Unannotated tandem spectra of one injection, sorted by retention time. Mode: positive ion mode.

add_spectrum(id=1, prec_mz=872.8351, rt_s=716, peaks=[(190.017,275),(226.950,1000),(337.231,281),(362.924,400),(566.886,325),(567.891,344),(593.429,300),(733.526,281),(802.574,331),(803.583,300)])

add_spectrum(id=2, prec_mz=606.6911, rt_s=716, peaks=[(171.130,505),(226.947,903),(257.235,495),(295.239,447),(337.001,485),(380.916,534),(490.867,408),(507.840,427),(541.842,553),(606.685,1000)])

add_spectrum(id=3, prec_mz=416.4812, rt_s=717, peaks=[(176.115,763),(209.081,600),(259.157,855),(277.175,855),(290.138,582),(298.340,800),(301.136,636),(331.308,1000),(361.304,618),(401.230,727)])

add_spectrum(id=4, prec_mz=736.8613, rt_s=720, peaks=[(158.961,628),(226.949,1000),(359.274,327),(361.275,282),(378.277,583),(390.977,308),(430.911,737),(498.904,327),(566.881,269),(734.579,276)])

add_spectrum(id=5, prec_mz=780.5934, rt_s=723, peaks=[(158.965,112),(168.084,119),(184.073,1000),(196.076,112),(226.952,291),(399.200,130),(430.907,170),(621.472,115),(760.779,130),(780.591,189)])

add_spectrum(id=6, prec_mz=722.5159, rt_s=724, peaks=[(132.986,299),(159.972,344),(226.948,1000),(261.258,364),(294.317,312),(340.285,351),(358.922,364),(359.257,870),(364.253,428),(685.438,591)])

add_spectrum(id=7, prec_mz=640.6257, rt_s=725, peaks=[(158.982,110),(226.951,195),(283.257,140),(311.292,113),(312.322,234),(314.301,117),(338.342,124),(412.992,115),(638.350,138),(640.622,1000)])

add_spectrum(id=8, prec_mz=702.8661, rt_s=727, peaks=[(133.060,63),(158.063,79),(158.965,95),(184.070,115),(226.950,1000),(294.937,126),(362.924,350),(430.905,129),(437.178,69),(461.355,70)])

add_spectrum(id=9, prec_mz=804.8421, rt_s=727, peaks=[(226.949,1000),(242.923,473),(362.924,847),(428.260,360),(430.904,440),(465.222,600),(554.696,380),(618.554,653),(745.455,447),(802.587,460)])

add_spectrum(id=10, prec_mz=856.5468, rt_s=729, peaks=[(113.134,294),(158.964,303),(226.950,656),(404.251,253),(430.911,389),(686.142,317),(730.475,457),(788.557,561),(789.555,661),(790.565,1000)])

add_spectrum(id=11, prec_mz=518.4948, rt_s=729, peaks=[(221.127,255),(259.137,245),(264.269,250),(308.232,255),(318.907,310),(407.207,245),(445.398,272),(471.302,277),(489.783,277),(518.489,1000)])

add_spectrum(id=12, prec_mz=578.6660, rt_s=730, peaks=[(153.052,754),(158.959,545),(190.978,545),(226.952,1000),(424.350,545),(554.710,754),(574.054,545),(575.561,598),(576.339,545),(576.399,649)])

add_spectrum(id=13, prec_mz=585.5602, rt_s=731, peaks=[(226.950,493),(243.939,467),(283.265,526),(284.287,335),(311.293,1000),(312.300,599),(518.488,546),(551.319,382),(583.393,382),(583.529,559)])

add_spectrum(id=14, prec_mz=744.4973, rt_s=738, peaks=[(120.967,559),(139.176,529),(141.173,618),(184.073,1000),(226.948,627),(270.980,549),(279.122,520),(430.910,853),(604.559,696),(676.614,774)])

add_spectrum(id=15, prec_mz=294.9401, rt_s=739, peaks=[(71.025,200),(90.977,588),(117.138,257),(121.108,223),(158.965,1000),(159.963,251),(192.123,189),(226.950,183),(235.131,309),(293.130,217)])

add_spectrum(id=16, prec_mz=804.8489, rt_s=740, peaks=[(158.963,307),(184.075,290),(226.950,1000),(294.935,432),(430.910,960),(498.894,307),(554.471,284),(801.577,335),(801.687,330),(802.569,744)])

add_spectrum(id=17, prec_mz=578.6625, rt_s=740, peaks=[(134.999,433),(135.050,490),(158.962,577),(226.952,933),(286.999,414),(309.148,539),(371.177,606),(557.453,452),(576.434,558),(578.663,1000)])

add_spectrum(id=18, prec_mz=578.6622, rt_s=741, peaks=[(158.965,371),(198.971,281),(230.926,281),(305.104,323),(337.213,299),(339.800,270),(341.280,258),(406.329,329),(542.315,275),(578.664,1000)])

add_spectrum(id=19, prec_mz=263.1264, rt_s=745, peaks=[(151.861,326),(180.984,265),(219.853,1000),(220.070,449),(224.119,224),(229.854,153),(249.128,102),(261.130,367)])

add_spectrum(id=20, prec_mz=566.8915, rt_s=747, peaks=[(50.898,98),(69.063,94),(158.965,381),(226.950,1000),(295.157,102),(312.339,92),(367.905,104),(516.357,94),(564.420,164),(564.639,190)])

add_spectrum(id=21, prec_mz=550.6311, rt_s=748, peaks=[(99.865,150),(249.137,168),(288.129,147),(307.245,141),(313.207,135),(375.324,135),(431.187,135),(452.711,135),(523.586,183),(550.632,1000)])

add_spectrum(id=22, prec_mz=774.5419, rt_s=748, peaks=[(158.970,281),(184.073,434),(184.096,275),(205.048,286),(226.949,1000),(362.924,714),(536.287,281),(771.699,286),(772.613,333),(774.540,317)])

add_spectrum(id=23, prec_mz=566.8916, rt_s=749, peaks=[(158.964,356),(226.951,1000),(227.952,61),(228.969,43),(265.049,45),(284.297,46),(335.219,46),(563.383,47),(563.543,47),(564.650,116)])

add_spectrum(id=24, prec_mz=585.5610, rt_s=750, peaks=[(169.102,472),(227.952,462),(228.960,481),(243.944,500),(283.266,736),(284.263,858),(311.291,736),(312.156,566),(583.409,490),(585.553,1000)])

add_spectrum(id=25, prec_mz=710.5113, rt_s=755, peaks=[(164.008,1000),(184.071,485),(226.952,981),(243.934,374),(362.935,485),(511.567,350),(548.505,423),(667.455,577),(668.467,583),(710.516,411)])

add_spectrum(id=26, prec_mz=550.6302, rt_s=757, peaks=[(123.044,163),(169.205,215),(197.081,152),(200.961,159),(269.297,163),(295.102,182),(298.910,178),(369.836,152),(548.361,211),(550.625,1000)])

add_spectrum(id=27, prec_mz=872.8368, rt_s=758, peaks=[(159.964,312),(189.165,288),(226.946,1000),(362.920,441),(566.894,300),(673.876,306),(706.474,288),(738.541,282),(739.572,341),(870.751,335)])

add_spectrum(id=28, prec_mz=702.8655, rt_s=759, peaks=[(158.964,129),(184.072,39),(216.918,43),(226.951,1000),(294.936,100),(362.925,242),(430.914,153),(498.902,40),(700.487,39),(700.637,55)])

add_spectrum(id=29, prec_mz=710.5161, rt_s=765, peaks=[(120.968,210),(158.962,256),(221.991,227),(226.948,534),(226.992,214),(227.967,219),(430.921,298),(438.182,202),(706.563,252),(710.508,1000)])

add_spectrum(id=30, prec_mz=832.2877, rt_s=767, peaks=[(226.949,533),(263.123,492),(263.155,383),(488.860,433),(498.893,533),(526.858,408),(593.433,417),(626.843,400),(830.289,1000),(832.282,683)])

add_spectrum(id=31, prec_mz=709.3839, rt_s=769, peaks=[(108.033,540),(120.965,550),(146.007,530),(184.069,1000),(189.177,600),(226.949,530),(548.514,670),(667.469,710),(668.466,850),(709.376,830)])

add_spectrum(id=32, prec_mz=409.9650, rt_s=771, peaks=[(135.001,609),(148.970,652),(204.146,565),(223.092,609),(237.114,841),(275.079,580),(349.195,638),(371.165,1000),(407.291,623),(409.969,826)])

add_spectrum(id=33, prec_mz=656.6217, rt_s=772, peaks=[(226.949,1000),(283.264,464),(284.273,265),(311.031,286),(311.295,643),(312.297,342),(313.893,275),(591.494,811),(592.508,377),(656.614,428)])

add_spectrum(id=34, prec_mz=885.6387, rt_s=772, peaks=[(198.113,362),(222.151,370),(226.950,1000),(227.954,378),(294.940,417),(430.925,449),(593.927,433),(881.821,449),(882.737,433),(885.648,583)])

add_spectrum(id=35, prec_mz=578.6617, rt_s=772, peaks=[(168.174,328),(345.203,344),(419.345,367),(431.405,422),(447.276,359),(512.323,297),(515.470,312),(576.385,312),(576.533,344),(578.664,1000)])

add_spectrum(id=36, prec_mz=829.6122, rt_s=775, peaks=[(226.951,434),(265.963,364),(362.927,364),(416.974,364),(420.891,930),(762.509,372),(762.607,403),(765.521,450),(770.606,488),(829.608,1000)])

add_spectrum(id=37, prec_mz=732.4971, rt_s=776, peaks=[(124.119,358),(158.963,437),(164.006,305),(184.072,537),(226.952,1000),(362.922,397),(430.893,424),(523.481,324),(732.488,848),(732.499,464)])

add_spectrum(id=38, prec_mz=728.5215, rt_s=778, peaks=[(114.056,432),(158.962,426),(184.074,1000),(203.181,399),(226.952,872),(545.460,432),(686.439,493),(686.471,406),(687.430,615),(728.531,439)])

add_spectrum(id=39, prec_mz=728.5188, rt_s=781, peaks=[(146.982,1000),(226.952,854),(227.955,512),(523.481,512),(545.436,504),(590.583,512),(669.451,959),(670.436,545),(685.434,846),(725.474,528)])

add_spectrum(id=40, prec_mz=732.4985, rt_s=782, peaks=[(90.980,398),(158.961,488),(226.950,1000),(362.925,854),(430.920,967),(549.525,512),(729.581,398),(730.523,382),(730.594,431),(732.495,1000)])

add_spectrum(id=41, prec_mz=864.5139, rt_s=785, peaks=[(226.953,485),(283.140,368),(404.930,313),(500.355,423),(517.232,331),(728.500,393),(732.492,485),(796.518,1000),(797.522,442),(801.587,534)])

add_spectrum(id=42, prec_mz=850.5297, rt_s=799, peaks=[(104.103,202),(184.070,1000),(393.285,213),(464.353,261),(511.847,205),(583.495,216),(687.378,209),(788.554,235),(848.600,198),(850.527,832)])

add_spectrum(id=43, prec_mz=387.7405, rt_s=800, peaks=[(214.929,551),(230.874,463),(240.064,419),(267.168,456),(303.182,1000),(316.953,493),(339.220,596),(341.176,897),(346.900,779),(365.756,566)])

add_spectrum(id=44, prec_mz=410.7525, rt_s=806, peaks=[(101.933,560),(252.151,1000),(327.212,542),(353.124,504),(357.151,881),(359.160,504),(364.840,550),(367.193,504),(390.278,504),(400.271,560)])

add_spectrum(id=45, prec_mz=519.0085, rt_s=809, peaks=[(320.917,515),(379.806,626),(395.488,778),(451.490,1000),(468.530,485),(473.819,505),(489.493,485),(498.491,858),(499.511,636),(507.491,909)])

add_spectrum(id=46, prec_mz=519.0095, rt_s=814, peaks=[(395.482,544),(412.907,446),(422.987,475),(432.460,465),(450.842,594),(451.493,1000),(452.000,525),(463.871,485),(481.469,416),(507.997,495)])

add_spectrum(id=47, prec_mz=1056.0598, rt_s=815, peaks=[(135.050,368),(873.073,462),(876.662,415),(902.777,349),(910.299,406),(931.763,311),(943.530,387),(943.983,1000),(944.993,340),(963.737,330)])

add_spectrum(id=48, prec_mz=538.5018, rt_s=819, peaks=[(348.419,335),(386.470,306),(391.835,289),(404.807,289),(428.842,399),(450.821,358),(451.481,809),(480.483,497),(498.495,601),(507.501,1000)])

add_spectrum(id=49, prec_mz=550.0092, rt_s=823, peaks=[(115.956,667),(117.957,522),(387.915,800),(462.825,489),(470.978,556),(498.503,645),(506.803,500),(509.996,511),(524.842,489),(526.991,1000)])

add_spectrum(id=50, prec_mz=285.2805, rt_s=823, peaks=[(197.995,783),(198.886,522),(198.929,685),(206.886,598),(215.765,598),(226.934,1000),(234.947,587),(236.912,598),(260.907,478),(269.925,533)])

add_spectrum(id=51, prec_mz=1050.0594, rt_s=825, peaks=[(127.085,217),(129.050,1000),(130.053,179),(132.911,163),(133.097,272),(589.791,190),(888.604,196),(939.496,239),(943.991,174),(990.715,179)])

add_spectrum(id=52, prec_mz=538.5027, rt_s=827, peaks=[(423.478,520),(433.474,450),(442.490,457),(442.984,481),(443.155,426),(498.490,744),(498.559,922),(498.996,698),(499.507,450),(507.501,1000)])

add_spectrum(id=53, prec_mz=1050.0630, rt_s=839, peaks=[(127.072,159),(129.052,1000),(130.053,159),(135.050,159),(734.183,120),(747.626,245),(812.847,116),(879.656,215),(923.011,94),(943.979,253)])

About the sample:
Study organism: Bryozoan and Tunicates
Instrument: maXis
Study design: Extracts of bryozoan and tunicate invertebrates from a reef were profiled by UPLC-MS/MS for molecular networking.
Preparation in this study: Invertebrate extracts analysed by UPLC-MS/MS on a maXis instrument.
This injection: method: UPLC-MS/MS, maXis; material: invertebrate extract (bryozoan or tunicate)
Dataset: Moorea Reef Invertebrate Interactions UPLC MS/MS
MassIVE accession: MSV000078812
